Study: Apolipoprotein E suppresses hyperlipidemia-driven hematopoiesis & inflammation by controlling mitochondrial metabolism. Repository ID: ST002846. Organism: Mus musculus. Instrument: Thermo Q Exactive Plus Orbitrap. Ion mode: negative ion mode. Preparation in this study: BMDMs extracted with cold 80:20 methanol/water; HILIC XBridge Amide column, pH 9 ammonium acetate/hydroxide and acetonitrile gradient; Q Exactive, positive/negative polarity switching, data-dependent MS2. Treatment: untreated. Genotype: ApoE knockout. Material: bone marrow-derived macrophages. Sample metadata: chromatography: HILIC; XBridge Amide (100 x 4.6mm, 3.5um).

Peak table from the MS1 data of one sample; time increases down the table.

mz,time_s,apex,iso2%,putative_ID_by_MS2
209.949,8,3.3e6,13,
60.017,19,3.9e6,-,
88.041,19,1.1e6,-,
89.025,26,2.2e6,-,
158.939,29,1.3e6,-,
119.035,31,1.1e7,-,
89.025,31,2.2e6,-,
60.017,34,3.8e6,-,
88.041,34,1.1e6,-,
158.939,38,1.3e6,-,
65.015,43,1.5e6,-,
134.895,47,7.7e6,-,
61.988,47,3.0e6,-,
89.025,48,2.3e6,-,
119.035,50,1.1e7,-,
88.041,50,1.2e6,-,
116.929,52,2.6e6,-,
89.025,53,2.2e6,-,
134.895,55,6.5e6,-,
60.017,55,3.7e6,-,
65.014,67,1.6e6,-,
61.988,74,2.1e6,-,
158.939,79,1.2e6,-,
60.017,86,3.6e6,-,
60.017,95,3.7e6,-,
65.014,95,1.9e6,-,
88.041,100,1.2e6,-,
134.895,102,4.6e6,-,
89.025,102,2.2e6,-,
158.939,102,1.2e6,-,
134.895,113,2.7e6,-,
89.025,113,2.2e6,-,
60.017,114,3.8e6,-,
88.041,116,1.2e6,-,
119.035,125,1.1e7,-,
89.025,125,2.2e6,-,
65.014,125,1.8e6,-,
60.017,127,3.8e6,-,
61.018,128,2.3e6,-,
128.035,132,1.1e6,-,C5H6NO3-
134.895,133,3.2e6,-,
89.025,133,2.1e6,-,
88.041,144,1.2e6,-,
60.017,146,3.7e6,-,
61.988,146,1.5e6,-,
89.025,147,2.4e6,-,
60.017,149,3.6e6,-,
128.035,154,1.1e6,-,C5H6NO3-
60.017,158,4.0e6,-,
155.002,159,4.9e6,-,
134.895,159,1.3e6,-,
119.035,161,1.1e7,-,
498.930,161,4.8e6,4,
88.041,161,1.3e6,-,
89.025,163,2.3e6,-,
155.002,166,4.9e6,-,
134.895,166,2.1e6,-,
512.960,168,1.7e6,-,
158.939,168,1.5e6,-,
412.967,170,4.0e6,-,
116.929,170,3.3e6,-,
473.283,170,1.1e6,6,
368.977,170,1.1e6,-,
226.995,170,1.1e6,-,
156.991,171,9.1e6,-,
293.179,171,3.1e6,5,
307.195,171,1.5e6,-,
315.011,171,1.5e6,3,
134.895,173,1.9e7,-,
312.973,173,1.3e6,-,
279.164,173,1.2e6,-,
265.148,175,1.8e7,4,
155.002,175,5.6e6,-,
695.317,175,4.9e6,9,
313.079,175,3.3e6,-,
339.200,175,2.5e6,-,
325.185,176,5.8e6,4,
239.060,178,7.0e6,-,
134.895,180,1.9e7,-,
298.130,180,1.2e7,2,
311.169,180,7.6e6,4,
136.892,180,6.4e6,-,
165.041,180,4.2e6,6,
135.895,180,2.2e6,-,
259.119,180,1.6e6,-,
297.153,181,3.4e6,-,
343.171,181,3.1e6,-,
388.156,181,2.3e6,-,
294.066,181,1.7e6,-,
242.176,181,1.2e6,-,
219.176,181,1.2e6,-,
156.991,183,9.6e6,-,
252.074,183,1.7e6,-,
361.133,183,1.6e6,-,
168.990,183,1.5e6,-,
434.267,185,2.0e7,3,
374.246,185,8.4e6,2,
200.057,185,6.7e6,-,
187.007,185,3.2e6,-,
410.222,185,2.4e6,32,
417.323,185,1.7e6,-,
225.150,186,2.5e6,-,
296.045,186,1.9e6,-,
61.988,186,1.6e6,-,
389.292,186,1.3e6,-,
214.051,188,2.5e6,-,
211.134,188,2.2e6,-,
229.145,188,1.7e6,-,
291.145,188,1.1e6,-,
289.129,190,2.1e6,-,
331.265,190,1.9e6,-,
473.219,190,1.6e6,-,
185.155,190,1.5e6,-,
311.296,190,1.3e6,-,
270.026,191,5.1e6,-,
327.233,191,4.5e6,-,
329.249,191,3.1e6,-,
379.253,191,2.2e6,-,
381.242,191,1.4e6,-,
365.268,191,1.2e6,-,
182.010,191,1.2e6,-,
255.160,191,1.1e6,-,
283.264,193,1.1e8,2,
281.249,193,2.4e7,-,
445.200,193,1.9e7,4,
445.187,193,8.3e6,5,
421.156,193,5.8e6,27,
303.233,193,4.0e6,-,
444.162,193,3.2e6,-,
269.249,193,2.4e6,-,
343.286,193,2.2e6,-,
627.334,193,1.3e6,-,
241.145,195,6.9e7,1,
239.129,195,4.2e7,-,
279.233,195,2.6e7,-,
197.155,195,1.2e7,-,
483.297,195,5.3e6,5,
60.017,195,4.9e6,-,
195.139,195,3.8e6,-,
307.228,195,1.4e6,-,
499.291,195,1.3e6,-,
346.178,195,1.2e6,-,
539.505,195,1.2e6,-,
255.233,196,1.7e8,1,
257.140,196,1.4e7,1,
315.255,196,3.7e6,-,
351.221,196,2.4e6,-,
277.218,196,2.3e6,-,
300.128,196,2.1e6,-,
353.210,196,1.7e6,-,
337.237,196,1.3e6,-,
511.473,196,1.2e6,-,
241.217,198,5.5e6,-,
253.218,198,3.3e6,36,
249.153,198,2.5e6,5,
301.202,198,2.4e6,-,
157.901,198,2.1e6,-,
245.140,198,1.9e6,-,
227.202,200,1.2e7,-,
183.139,200,4.0e6,-,
255.124,200,3.8e6,-,
211.134,200,2.4e6,-,
297.244,201,3.0e6,-,
213.186,203,1.1e7,-,
362.173,203,4.3e6,-,
156.991,205,8.9e6,-,
199.134,205,5.1e6,-,
295.155,205,3.2e6,-,
121.030,205,2.2e6,-,
199.171,206,3.5e7,1,
178.881,206,4.0e6,-,
277.145,206,2.0e6,-,
112.986,206,1.8e6,-,
180.879,206,1.6e6,-,
148.907,206,1.3e6,-,
269.212,208,8.0e6,-,
299.259,208,2.2e6,-,
185.155,212,1.6e7,-,
146.909,212,3.0e6,-,
126.905,212,1.5e6,-,
255.197,213,4.4e6,-,
185.119,215,1.0e7,-,
273.134,215,3.5e6,-,
213.113,215,2.0e6,-,
171.139,216,2.9e7,-,
271.228,216,7.2e6,-,
241.181,218,8.0e6,-,
199.098,218,4.7e6,-,
309.171,220,5.3e6,2,
269.140,220,5.0e6,-,
243.160,220,1.9e6,-,
123.902,220,1.8e6,-,
293.176,223,8.1e6,-,
722.517,223,1.3e6,-,
263.133,223,1.2e6,-,
157.124,225,7.6e7,-,
447.135,225,1.2e7,-,
257.212,225,5.0e6,-,
239.033,225,3.4e6,-,
134.895,225,2.7e6,-,
